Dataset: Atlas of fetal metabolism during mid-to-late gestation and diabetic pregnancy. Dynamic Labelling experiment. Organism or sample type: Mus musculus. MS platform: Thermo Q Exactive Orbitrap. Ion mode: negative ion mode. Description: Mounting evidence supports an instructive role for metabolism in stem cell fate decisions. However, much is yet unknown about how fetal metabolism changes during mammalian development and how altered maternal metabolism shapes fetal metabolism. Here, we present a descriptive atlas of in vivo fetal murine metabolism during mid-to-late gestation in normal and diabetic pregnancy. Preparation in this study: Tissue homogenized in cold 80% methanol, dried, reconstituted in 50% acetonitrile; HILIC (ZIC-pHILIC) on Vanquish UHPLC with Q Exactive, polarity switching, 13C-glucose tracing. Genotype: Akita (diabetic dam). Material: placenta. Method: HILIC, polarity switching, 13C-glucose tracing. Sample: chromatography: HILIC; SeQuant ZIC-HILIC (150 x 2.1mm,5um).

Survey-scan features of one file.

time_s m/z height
370 498.0165 8.5e4
370 86.0232 8.4e4
370 150.0156 8.4e4
370 136.0153 8.3e4
370 340.8889 8.1e4
370 210.0372 8.0e4
370 178.9710 7.7e4
370 327.1577 7.7e4
370 478.8778 7.5e4
370 306.0404 7.4e4
370 183.0258 7.2e4
370 359.8680 7.1e4
370 402.1152 7.1e4
370 383.2018 6.8e4
370 328.0426 6.8e4
370 416.8780 6.8e4
370 516.8331 6.6e4
370 278.9665 6.6e4
370 523.1882 6.5e4
370 462.0400 6.5e4
370 434.8881 6.0e4
370 296.8997 6.0e4
370 181.9845 5.9e4
370 361.9436 5.3e4
370 599.9507 5.3e4
370 107.0348 5.0e4
370 143.0334 5.0e4
370 142.0492 4.5e4
370 175.0000 4.5e4
370 478.8007 4.1e4
370 137.0567 3.6e4
370 131.0332 3.1e4
370 84.0075 3.1e4
373 360.1048 1.9e5
373 220.0812 1.8e5
373 301.1229 1.6e5
373 155.0099 1.4e5
373 116.0337 1.1e5
373 245.0056 1.0e5
373 395.9851 1.0e5
373 101.0193 1.0e5
373 260.1491 9.2e4
373 358.0295 8.8e4
373 239.0314 8.5e4
373 144.9738 7.8e4
373 481.1780 7.4e4
373 460.0606 7.3e4
373 161.0438 7.3e4
373 457.9853 7.1e4
373 320.0738 5.9e4
373 422.8732 5.1e4
373 351.9955 4.5e4
373 282.0138 3.9e4
373 101.0273 3.8e4
375 471.0667 1.9e5
375 210.9998 1.8e5
375 310.0767 1.1e5
375 236.0761 9.0e4
375 321.0476 8.2e4
378 183.9660 5.1e4
378 432.1082 4.8e4
381 188.9725 1.4e5
381 263.9548 1.3e5
381 329.0234 1.2e5
381 81.9513 1.2e5
381 121.9902 1.0e5
381 207.9881 8.8e4
384 259.9735 1.9e5
384 228.0627 1.6e5
384 316.0328 1.3e5
384 298.0222 1.2e5
384 564.7972 1.1e5
384 363.8719 1.1e5
384 197.9826 1.1e5
384 546.8255 1.0e5
384 189.0863 9.3e4
384 326.8845 8.9e4
384 93.9710 8.5e4
387 499.7855 1.6e5
387 439.8219 1.5e5
387 382.8509 1.4e5
387 537.7410 1.3e5
387 369.1188 1.2e5
387 457.7937 8.9e4
387 385.8538 8.8e4
387 300.1284 8.7e4
390 137.0339 1.5e5
390 110.0708 1.4e5
390 332.9031 1.4e5
390 274.9930 1.1e5
390 190.0342 8.6e4
390 155.0575 8.5e4
390 184.0803 6.6e4
390 392.7824 5.4e4
393 357.7925 2.0e5
393 285.8527 2.0e5
393 298.8600 1.9e5
393 176.0423 1.8e5
393 254.8703 1.7e5
393 338.8136 1.6e5
393 278.8504 1.6e5
393 240.8561 1.6e5
393 187.0708 1.5e5
393 432.7357 1.5e5
393 303.8245 1.5e5
393 496.7090 1.4e5
393 360.7957 1.3e5
393 313.1333 1.3e5
393 436.7715 1.3e5
393 260.8784 1.3e5
393 210.8804 1.2e5
393 514.6807 1.1e5
393 474.7270 1.1e5
393 98.9469 1.0e5
393 219.8807 9.7e4
393 342.8235 9.3e4
393 320.8421 9.2e4
393 416.7618 8.7e4
393 439.7377 6.6e4
393 218.9125 6.6e4
393 568.6485 6.4e4
393 161.9557 6.1e4
393 359.7908 6.1e4
393 203.9068 6.0e4
393 296.8223 6.0e4
393 498.7073 5.6e4
393 287.8509 5.2e4
393 552.6749 4.7e4
393 317.8213 4.6e4
393 300.8582 4.2e4
393 423.7643 4.1e4
393 438.7696 3.9e4
393 650.5942 3.5e4
393 266.0096 3.4e4
393 256.8685 3.4e4
397 119.0000 2.0e5
397 112.9864 1.2e5
397 72.9916 1.1e5
397 194.9063 9.9e4
397 403.5534 7.6e4
397 341.8185 7.5e4
397 168.9528 7.2e4
397 140.9379 6.8e4
397 270.8475 6.5e4
397 123.9005 5.9e4
397 309.1077 5.4e4
397 396.1128 5.1e4
397 96.9673 4.8e4
397 182.9088 4.2e4
397 480.7354 4.1e4
397 401.7818 3.6e4
397 262.8760 3.4e4
397 310.8366 3.1e4
397 312.7899 2.7e4
400 174.9225 4.3e4
400 310.7924 3.9e4
400 80.0102 3.7e4
400 238.8965 3.6e4
400 121.0504 3.3e4
400 303.9651 3.3e4
403 86.5138 1.7e5
403 78.9557 1.5e5
403 74.9663 1.1e5
403 159.0282 1.0e5
403 78.9550 8.9e4
403 102.0626 3.8e4
406 530.0781 2.0e5
406 376.0996 2.0e5
406 311.1081 1.9e5
406 320.8212 1.0e5
406 111.0184 9.0e4
406 274.1761 8.5e4
406 95.0235 6.1e4
406 317.1283 5.5e4
406 171.0649 3.8e4
406 122.9660 3.6e4
406 140.0700 3.0e4
409 304.9546 2.0e5
409 223.0087 1.7e5
409 149.0736 1.7e5
409 239.0758 1.6e5
409 376.8941 1.6e5
409 756.0208 1.5e5
409 101.0704 1.5e5
409 329.0855 1.4e5
409 165.0177 1.3e5
409 266.9778 1.3e5
409 218.0656 1.3e5
409 149.0438 1.2e5
409 255.0374 1.1e5
409 427.1238 1.0e5
409 240.9809 1.0e5
409 165.9896 8.6e4
409 245.0168 8.4e4
409 107.0235 7.7e4
409 280.9933 7.7e4
409 267.9815 6.5e4
409 223.0486 4.9e4
409 330.1402 4.6e4
409 97.0392 4.6e4
409 292.9937 3.7e4
409 150.0770 3.7e4
409 156.0648 3.4e4
412 221.0513 1.7e5
412 145.0650 1.5e5
412 400.0033 1.2e5
412 700.0547 1.0e5
412 131.9449 1.0e5
412 333.0583 9.0e4
412 316.1328 8.8e4
412 304.8469 6.8e4
412 842.1615 5.7e4
412 87.9553 5.4e4
412 149.9945 5.3e4
412 332.1472 4.9e4
412 333.1506 4.6e4
412 123.9790 4.5e4
415 128.9579 1.9e5
415 102.9423 1.9e5
415 121.0391 1.8e5
415 170.9685 1.6e5
415 136.0500 1.0e5
415 217.1179 8.6e4
415 112.9840 7.8e4
415 100.9631 7.1e4
415 266.8705 6.7e4
415 115.9501 6.5e4
415 130.9647 6.1e4
415 152.0006 4.7e4
415 291.0848 4.6e4
415 322.8371 4.3e4
415 86.0232 4.0e4
415 158.9087 3.9e4
415 77.9681 3.0e4
418 168.9893 1.9e5
418 156.9892 1.9e5
418 158.9684 1.8e5
418 564.0723 1.1e5
418 277.0314 5.9e4
418 160.9751 5.4e4
418 86.9684 4.7e4
418 82.0283 4.2e4
418 129.0541 3.1e4
422 471.1027 1.6e5
422 161.0026 5.0e4
422 154.9735 4.2e4
425 364.0635 2.0e5
425 314.0860 1.9e5
425 281.9776 1.8e5
425 402.1627 1.8e5
425 190.9501 1.7e5
425 293.9775 1.6e5
425 304.0428 1.4e5
425 223.9925 1.4e5
425 246.9168 1.4e5
425 126.9787 1.3e5
425 222.9765 1.1e5
425 328.1334 1.1e5
425 274.0322 1.0e5
425 217.0104 1.0e5
425 125.0223 9.8e4
425 147.0411 9.7e4
425 356.0503 7.7e4
425 267.9619 7.6e4
425 308.9169 7.1e4
425 167.0098 6.8e4
425 252.9508 6.5e4
425 280.9819 6.3e4
425 264.9275 5.8e4
425 174.0060 5.1e4
425 328.8623 4.6e4
428 316.1149 1.9e5
428 181.0255 1.9e5
428 331.1252 1.9e5
428 234.9764 1.8e5
428 302.0997 1.7e5
428 305.9289 1.4e5
428 299.1003 1.4e5
428 428.1067 1.3e5
428 436.1568 1.3e5
428 99.0071 1.3e5
428 260.0220 1.3e5
428 124.9993 1.3e5
428 270.9615 1.2e5
428 230.0173 1.2e5
428 337.0521 1.0e5
428 208.0090 1.0e5
428 346.1253 9.9e4
428 289.9549 9.9e4
428 90.0173 9.4e4
428 162.9561 8.7e4
428 335.0734 8.3e4
428 296.0364 7.8e4
428 298.1127 7.7e4
428 341.1477 7.6e4
428 182.0646 7.6e4
428 174.9762 7.3e4
428 230.9426 6.6e4
428 214.0222 6.0e4
428 219.0024 5.6e4
428 300.0831 5.6e4
428 173.9785 5.3e4
428 164.0540 4.6e4
428 161.0551 4.4e4
431 95.0123 1.8e5
431 485.1815 1.7e5
431 247.0921 1.7e5
431 401.0735 1.6e5
431 283.1123 1.5e5
431 359.1179 1.4e5
431 212.0637 1.1e5
431 365.1363 1.1e5
431 123.0468 1.0e5
431 243.0478 9.7e4
431 383.0630 9.3e4
431 217.0815 9.0e4
431 407.0935 8.6e4
431 267.9733 8.3e4
431 141.0152 7.2e4
431 153.0152 6.8e4
431 266.0361 6.4e4
431 137.9876 6.3e4
431 100.0290 5.9e4
431 457.1666 5.7e4
431 262.9288 4.7e4
431 141.0111 3.9e4
434 224.9726 1.8e5
434 378.1475 1.3e5
434 469.0870 1.1e5
434 349.1599 1.0e5
434 443.1382 9.7e4
434 148.9395 9.6e4
434 283.0286 8.3e4
434 184.0712 7.8e4
434 328.0359 7.2e4
434 209.0288 7.0e4
434 389.0831 6.8e4
434 97.0279 5.6e4
434 410.0139 5.0e4
434 170.1000 4.4e4
434 176.9343 2.9e4
437 145.0966 1.9e5
437 187.1072 9.7e4
437 103.0021 3.5e4
437 287.1073 3.2e4
439 247.0381 1.8e5
439 198.0158 1.1e5
439 264.1076 1.1e5
439 183.0395 7.4e4
439 142.0494 7.1e4
439 90.0455 6.6e4
439 202.1182 5.7e4
439 133.0257 4.9e4
439 213.0155 4.7e4
439 169.0602 3.4e4
439 161.9558 2.7e4
443 209.9771 1.6e5
443 211.9951 1.6e5
443 307.8968 9.8e4
443 291.9230 8.4e4
443 156.0285 8.1e4
443 353.0502 4.5e4
443 283.1036 3.2e4
443 140.9379 3.1e4
443 284.2663 2.9e4
443 249.9876 2.7e4
446 236.0291 1.7e5
446 343.0893 1.0e5
446 134.9238 8.9e4
446 225.0978 8.0e4
446 216.0512 7.8e4
446 410.0965 5.6e4
446 196.9243 5.3e4
446 214.0363 4.8e4
446 307.9695 4.7e4
446 196.0211 4.6e4
446 423.0280 4.4e4
446 374.7715 3.3e4
446 343.9933 2.3e4
446 222.0193 2.3e4
446 120.9706 1.4e4
449 310.9925 1.8e5
449 295.0185 9.9e4
449 382.0986 7.5e4
449 358.7976 7.5e4
449 275.9796 5.4e4
449 316.0328 4.6e4
449 398.7896 4.0e4
449 414.7637 2.9e4
449 278.8505 2.6e4
449 285.8527 2.6e4
449 215.0448 2.4e4
449 480.7350 2.4e4
449 360.7956 2.1e4
449 152.9344 2.0e4
452 115.0488 1.3e5
452 152.0101 8.8e4
452 190.0163 8.2e4
452 342.8236 7.4e4
452 260.0059 5.2e4
